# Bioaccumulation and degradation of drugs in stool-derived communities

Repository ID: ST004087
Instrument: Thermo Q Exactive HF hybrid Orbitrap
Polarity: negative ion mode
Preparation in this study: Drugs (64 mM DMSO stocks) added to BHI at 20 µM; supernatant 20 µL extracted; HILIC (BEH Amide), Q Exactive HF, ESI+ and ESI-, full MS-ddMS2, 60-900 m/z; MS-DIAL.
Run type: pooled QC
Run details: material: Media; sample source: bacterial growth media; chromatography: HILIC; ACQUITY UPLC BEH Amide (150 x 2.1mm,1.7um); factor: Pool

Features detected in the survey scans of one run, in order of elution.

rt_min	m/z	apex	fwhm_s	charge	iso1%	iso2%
0.55	199.097	3.6e5	3	-	-	-
0.55	224.093	3.5e5	5	-	-	-
0.55	177.040	3.4e5	6	-	-	-
0.55	227.054	3.1e5	2	-	-	-
0.55	110.024	3.1e5	2	-	-	-
0.55	283.130	3.1e5	3	-	-	-
0.55	275.150	3.0e5	3	-	-	-
0.55	287.150	2.9e5	3	-	-	-
0.55	152.035	2.8e5	3	-	-	-
0.55	253.120	2.5e5	2	-	-	-
0.55	347.135	2.4e5	2	-	-	-
0.55	291.145	2.4e5	6	-	-	-
0.55	93.034	2.4e5	4	-	-	-
0.55	269.114	2.3e5	4	-	-	-
0.55	231.160	2.2e5	3	-	-	-
0.55	273.125	2.1e5	5	-	-	-
0.55	340.224	2.0e5	4	-	-	-
0.55	297.145	1.9e5	3	-	-	-
0.55	254.103	1.9e5	5	-	-	-
0.55	292.119	1.8e5	5	-	-	-
0.55	391.034	1.6e5	2	-	-	-
0.55	241.989	1.6e5	2	-	-	-
0.55	388.224	1.5e5	2	-	-	-
0.55	99.925	1.5e5	17	-	-	-
0.55	273.059	1.4e5	2	-	-	-
0.55	245.067	1.4e5	9	-	-	-
0.55	242.103	1.4e5	7	-	-	-
0.55	221.066	1.4e5	3	-	-	-
0.55	302.140	1.3e5	3	-	-	-
0.56	238.108	7.5e5	5	-	-	-
0.56	273.171	4.3e5	2	-	-	-
0.56	275.114	3.0e5	7	-	-	-
0.56	512.148	2.8e5	1	-	-	-
0.56	233.103	2.5e5	6	-	-	-
0.56	261.134	2.3e5	4	-	-	-
0.56	166.050	2.1e5	4	-	-	-
0.56	289.012	1.7e5	19	-	-	-
0.56	349.013	1.6e5	10	-	-	-
0.56	188.064	1.5e5	3	-	-	-
0.56	198.113	1.3e5	3	-	-	-
